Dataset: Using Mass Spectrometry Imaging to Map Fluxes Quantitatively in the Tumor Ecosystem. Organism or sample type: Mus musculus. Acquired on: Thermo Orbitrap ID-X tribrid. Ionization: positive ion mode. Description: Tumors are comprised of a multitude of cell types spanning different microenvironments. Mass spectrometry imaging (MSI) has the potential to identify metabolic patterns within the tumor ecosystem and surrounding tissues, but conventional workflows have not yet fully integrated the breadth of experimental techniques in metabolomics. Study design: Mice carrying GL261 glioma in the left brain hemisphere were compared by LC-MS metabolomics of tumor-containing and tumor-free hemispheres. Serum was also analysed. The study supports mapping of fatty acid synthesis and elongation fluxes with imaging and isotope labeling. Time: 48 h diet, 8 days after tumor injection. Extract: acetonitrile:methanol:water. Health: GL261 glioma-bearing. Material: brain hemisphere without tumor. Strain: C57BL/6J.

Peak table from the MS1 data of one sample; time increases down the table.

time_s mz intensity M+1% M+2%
789 86.060 5.1e3 - -
789 728.774 5.0e3 - -
789 281.948 4.8e3 - -
789 884.794 4.6e3 - -
789 666.774 4.5e3 - -
789 410.856 4.2e3 - -
789 162.929 3.5e3 - -
789 282.909 3.4e3 - -
789 100.112 2.9e3 - -
791 234.914 7.8e4 - -
791 326.874 4.5e4 - -
791 392.845 2.3e4 - -
791 622.811 8.7e3 - -
791 561.829 6.7e3 - -
791 707.811 5.0e3 - -
791 696.821 4.7e3 - -
791 193.095 4.7e3 - -
791 304.891 4.5e3 - -
791 277.089 4.5e3 - -
791 257.948 4.3e3 - -
791 687.802 3.9e3 - -
791 607.820 3.7e3 - -
791 534.828 3.4e3 - -
791 874.758 3.3e3 - -
791 600.828 3.2e3 - -
791 359.888 3.0e3 - -
791 226.936 2.6e3 - -
791 578.846 2.5e3 - -
793 234.077 7.6e4 9 5
793 168.943 6.3e4 6 5
793 213.073 5.8e4 8 -
793 173.477 1.8e4 - -
793 168.942 1.0e4 - -
793 623.830 7.0e3 - -
793 519.838 6.2e3 - -
793 224.906 5.4e3 - -
793 446.836 5.4e3 - -
793 658.775 4.9e3 - -
793 186.944 4.4e3 - -
793 466.855 4.4e3 - -
793 128.945 4.2e3 - -
793 603.820 4.1e3 - -
793 432.864 4.0e3 - -
793 844.777 3.9e3 - -
793 200.957 2.7e3 - -
793 702.794 2.5e3 - -
793 380.900 2.4e3 - -
795 402.883 5.4e4 - -
795 318.900 4.1e4 - -
795 508.847 3.5e4 8 -
795 486.865 2.8e4 - -
795 570.847 2.7e4 - -
795 302.896 8.1e3 - -
795 234.909 7.3e3 - -
795 782.776 6.0e3 - -
795 128.966 5.9e3 - -
795 128.941 5.8e3 - -
795 581.838 5.6e3 - -
795 466.843 4.9e3 - -
795 143.068 4.2e3 - -
795 296.918 4.1e3 - -
795 299.110 3.9e3 - -
795 126.055 3.9e3 - -
795 541.820 3.8e3 - -
795 308.885 3.4e3 - -
795 750.757 3.0e3 - -
795 98.060 2.9e3 - -
795 477.846 2.7e3 - -
795 180.964 2.5e3 - -
797 208.939 4.7e4 - -
797 592.829 3.1e4 - -
797 530.829 2.9e4 - -
797 486.839 2.9e4 - -
797 552.811 2.5e4 - -
797 654.830 2.0e4 - -
797 370.863 1.9e4 - -
797 252.928 1.5e4 - -
797 698.793 1.3e4 - -
797 145.134 1.2e4 - -
797 286.876 9.8e3 - -
797 738.812 9.3e3 - -
797 464.883 9.1e3 - -
797 636.793 8.8e3 - -
797 234.073 8.7e3 - -
797 716.830 8.5e3 - -
797 634.821 7.7e3 - -
797 432.838 6.9e3 - -
797 128.947 6.8e3 - -
797 516.846 6.3e3 - -
797 592.804 6.2e3 - -
797 104.008 5.6e3 - -
797 435.855 5.0e3 - -
797 68.727 4.2e3 - -
797 324.878 3.9e3 - -
797 656.802 3.5e3 - -
797 222.939 3.5e3 - -
797 618.811 3.4e3 - -
797 128.964 3.2e3 - -
797 749.802 3.1e3 - -
797 100.112 3.0e3 - -
797 354.895 2.9e3 - -
797 221.938 2.7e3 - -
797 253.924 2.3e3 - -
799 340.876 5.4e4 - -
799 220.932 4.1e4 - -
799 242.913 2.8e4 - -
799 614.811 2.3e4 - -
799 676.812 1.8e4 - -
799 264.895 1.8e4 - -
799 380.867 1.7e4 - -
799 632.848 1.3e4 - -
799 358.893 1.1e4 - -
799 129.955 9.3e3 - -
799 760.793 8.5e3 - -
799 822.795 7.8e3 - -
799 548.866 7.8e3 - -
799 800.813 7.3e3 - -
799 424.855 6.9e3 - -
799 158.154 6.9e3 - -
799 208.935 6.8e3 - -
799 348.881 6.1e3 - -
799 268.893 5.6e3 - -
799 314.903 5.3e3 - -
799 718.801 5.1e3 - -
799 126.055 4.6e3 - -
799 128.942 4.4e3 - -
799 550.838 4.3e3 - -
799 425.859 4.1e3 - -
799 780.801 3.8e3 - -
799 729.793 3.8e3 - -
799 402.874 3.5e3 - -
799 530.816 3.2e3 - -
799 393.864 2.9e3 - -
799 802.785 2.6e3 - -
799 128.938 2.6e3 - -
799 358.880 2.5e3 - -
799 322.889 2.5e3 - -
801 173.478 1.8e4 - -
801 454.846 1.6e4 - -
801 184.919 1.3e4 - -
801 280.914 1.0e4 - -
801 220.930 7.2e3 - -
801 319.895 4.6e3 - -
801 104.037 4.5e3 - -
801 326.867 4.0e3 - -
801 292.908 2.7e3 - -
801 170.117 2.7e3 - -
801 364.871 2.3e3 - -
802 144.926 5.3e4 8 19
802 193.998 9.3e3 - -
802 358.854 4.2e3 - -
804 356.856 5.6e4 - -
804 396.849 3.0e4 - -
804 462.820 1.7e4 - -
804 250.887 1.1e4 - -
804 224.913 9.2e3 - -
804 440.839 8.9e3 - -
804 292.882 8.2e3 - -
804 334.874 7.4e3 - -
804 299.959 7.0e3 - -
804 408.819 6.0e3 - -
804 418.856 6.0e3 - -
804 546.803 4.5e3 - -
806 280.873 3.4e4 - -
806 372.830 3.0e4 - -
806 302.855 2.2e4 - -
806 412.823 1.2e4 - -
806 342.848 1.2e4 - -
806 252.890 8.5e3 - -
806 103.075 5.8e3 - -
806 105.045 5.4e3 - -
806 139.123 5.0e3 - -
806 186.918 4.5e3 - -
806 113.107 4.4e3 - -
806 386.837 3.9e3 - -
806 132.102 3.7e3 - -
806 84.910 3.5e3 - -
808 306.858 6.1e4 - -
808 258.891 4.3e4 - -
808 84.911 2.3e4 - -
808 388.804 2.3e4 - -
808 136.062 2.0e4 - -
808 318.829 2.0e4 - -
808 130.159 1.2e4 - -
808 268.864 1.1e4 - -
808 358.821 9.7e3 - -
808 98.984 9.5e3 - -
808 72.081 8.5e3 - -
808 86.909 8.3e3 - -
808 131.118 8.2e3 - -
808 78.955 7.8e3 - -
808 202.892 6.0e3 - -
808 177.975 4.7e3 - -
808 125.071 4.6e3 - -
808 96.044 3.8e3 - -
808 75.100 3.0e3 - -
808 130.086 3.0e3 - -
808 99.066 2.9e3 - -
808 139.018 2.6e3 - -
808 238.907 2.5e3 - -
810 282.840 8.2e4 - -
810 200.894 4.5e4 - -
810 236.909 4.4e4 - -
810 322.832 4.2e4 - -
810 78.956 4.0e4 - -
810 296.847 2.7e4 - -
810 404.778 1.8e4 - -
810 374.795 8.5e3 - -
810 103.956 7.7e3 - -
810 324.830 7.6e3 - -
810 100.076 6.9e3 - -
810 141.051 5.1e3 - -
810 298.845 4.9e3 - -
810 406.776 4.5e3 - -
810 123.100 4.2e3 - -
810 80.954 2.8e3 - -
810 146.165 2.6e3 - -
810 164.897 2.5e3 - -
812 92.037 7.7e4 4 -
812 274.865 4.8e4 - -
812 338.806 3.1e4 - -
812 334.803 1.9e4 - -
812 284.838 1.5e4 - -
812 340.804 1.2e4 - -
812 420.752 1.2e4 - -
812 104.071 8.3e3 - -
812 390.769 8.1e3 - -
812 382.796 8.0e3 - -
812 482.752 7.4e3 - -
812 180.871 6.5e3 - -
812 276.863 5.9e3 - -
812 252.877 5.2e3 - -
812 95.060 4.8e3 - -
812 87.044 4.7e3 - -
812 582.709 4.6e3 - -
812 422.750 4.4e3 - -
812 434.759 3.7e3 - -
812 336.801 3.2e3 - -
812 126.066 2.5e3 - -
812 252.144 2.4e3 - -
814 94.929 6.3e4 - -
814 354.780 4.0e4 - -
814 216.868 3.9e4 - -
814 350.777 2.2e4 - -
814 398.770 1.2e4 - -
814 218.866 9.5e3 - -
814 520.708 6.6e3 - -
814 352.775 5.5e3 - -
814 290.833 4.7e3 - -
814 612.690 4.5e3 - -
814 400.768 3.7e3 - -
814 476.718 3.3e3 - -
814 384.794 3.2e3 - -
814 596.716 3.2e3 - -
814 334.844 3.0e3 - -
814 644.709 2.8e3 - -
814 662.682 2.7e3 - -
814 78.009 2.4e3 - -
816 356.778 1.4e4 - -
816 292.837 1.4e4 - -
816 436.726 1.3e4 - -
816 498.726 9.5e3 - -
816 103.956 8.0e3 - -
816 536.682 5.7e3 - -
816 438.724 5.6e3 - -
816 199.180 4.8e3 - -
816 111.055 4.0e3 - -
816 698.638 3.4e3 - -
816 500.724 3.4e3 - -
816 412.777 3.1e3 - -
816 302.809 3.0e3 - -
816 374.750 2.9e3 - -
816 538.680 2.6e3 - -
818 96.928 4.7e4 - -
818 232.842 3.0e4 - -
818 180.872 1.4e4 - -
818 414.744 1.3e4 - -
818 234.840 8.5e3 - -
818 96.927 7.8e3 - -
818 660.683 5.8e3 - -
818 598.683 5.0e3 - -
818 614.657 4.5e3 - -
818 318.784 4.5e3 - -
818 576.700 4.4e3 - -
818 476.744 4.2e3 - -
818 130.966 4.1e3 - -
818 243.981 3.6e3 - -
818 552.656 3.3e3 - -
818 638.701 3.1e3 - -
818 295.933 2.9e3 - -
818 492.692 2.8e3 - -
818 315.084 2.7e3 - -
818 490.751 2.5e3 - -
818 760.639 2.3e3 - -
820 290.839 8.0e4 - -
820 92.037 6.7e4 - -
820 328.795 4.4e4 - -
820 370.754 3.4e4 - -
820 254.881 1.5e4 - -
820 372.752 1.4e4 - -
820 330.793 1.2e4 - -
820 514.700 1.1e4 - -
820 368.749 9.5e3 - -
820 466.707 8.9e3 - -
820 452.700 8.1e3 - -
820 314.782 7.2e3 - -
820 422.717 7.1e3 - -
820 114.091 6.8e3 - -
820 312.862 6.7e3 - -
820 416.742 6.7e3 - -
820 516.698 5.5e3 - -
820 560.726 4.8e3 - -
820 454.698 4.3e3 - -
820 234.872 4.3e3 - -
820 113.071 4.2e3 - -
820 277.095 4.1e3 - -
820 676.657 4.1e3 - -
820 350.818 3.7e3 - -
820 376.788 3.7e3 - -
820 678.654 3.6e3 - -
820 110.060 3.6e3 - -
820 179.035 3.3e3 - -
820 616.654 2.8e3 - -
820 600.680 2.7e3 - -
820 424.715 2.7e3 - -
820 588.646 2.6e3 - -
820 650.645 2.6e3 - -
820 234.866 2.4e3 - -
822 366.751 2.0e4 - -
822 406.743 7.6e3 - -
822 178.975 6.7e3 - -
822 428.751 6.6e3 - -
822 145.986 5.1e3 - -
822 190.107 3.9e3 - -
822 628.663 3.3e3 - -
822 578.699 3.1e3 - -
822 328.789 3.0e3 - -
822 100.024 2.6e3 - -
824 146.980 6.5e4 4 -
824 94.929 6.8e3 - -
824 158.154 6.4e3 - -
824 89.060 5.1e3 - -
824 179.061 4.3e3 - -
824 113.107 4.0e3 - -
824 139.123 3.6e3 - -
824 566.663 3.5e3 - -
824 388.774 2.4e3 - -
826 212.092 2.0e4 - -
826 100.076 6.8e3 - -
826 88.076 6.4e3 - -
826 103.075 4.9e3 - -
826 468.705 3.6e3 - -
826 273.922 3.2e3 - -
826 408.741 2.8e3 - -
826 388.762 2.7e3 - -
828 250.051 3.4e4 10 -
828 312.821 3.3e4 - -
828 504.759 1.0e4 - -
828 526.741 1.0e4 - -
828 177.975 9.4e3 - -
828 542.715 7.9e3 - -
828 315.933 7.7e3 - -
828 314.819 7.5e3 - -
828 72.081 6.5e3 - -
828 450.733 6.2e3 - -
828 112.051 5.3e3 - -
828 277.972 5.0e3 - -
828 116.071 4.6e3 - -
828 84.044 3.8e3 - -
828 163.133 3.8e3 - -
828 548.723 3.3e3 - -
828 564.697 3.3e3 - -
828 350.806 3.1e3 - -
828 452.731 2.8e3 - -
828 160.181 2.3e3 - -
830 428.847 1.9e4 - -
830 466.803 1.6e4 - -
830 488.785 1.2e4 - -
830 121.086 9.7e3 - -
830 312.850 4.7e3 - -
830 274.860 3.7e3 - -
830 214.924 3.4e3 - -
830 604.811 3.3e3 - -
830 134.012 3.3e3 - -
830 452.805 3.1e3 - -
830 468.801 2.8e3 - -
830 173.081 2.3e3 - -
830 490.783 2.3e3 - -
832 296.847 1.8e4 - -
832 198.950 1.3e4 - -
832 131.118 8.8e3 - -
832 510.767 6.3e3 - -
832 116.002 5.3e3 - -
832 123.080 4.3e3 - -
832 318.829 4.1e3 - -
832 123.040 4.1e3 - -
832 159.061 3.9e3 - -
832 139.018 3.7e3 - -
832 236.905 2.9e3 - -
832 98.060 2.8e3 - -
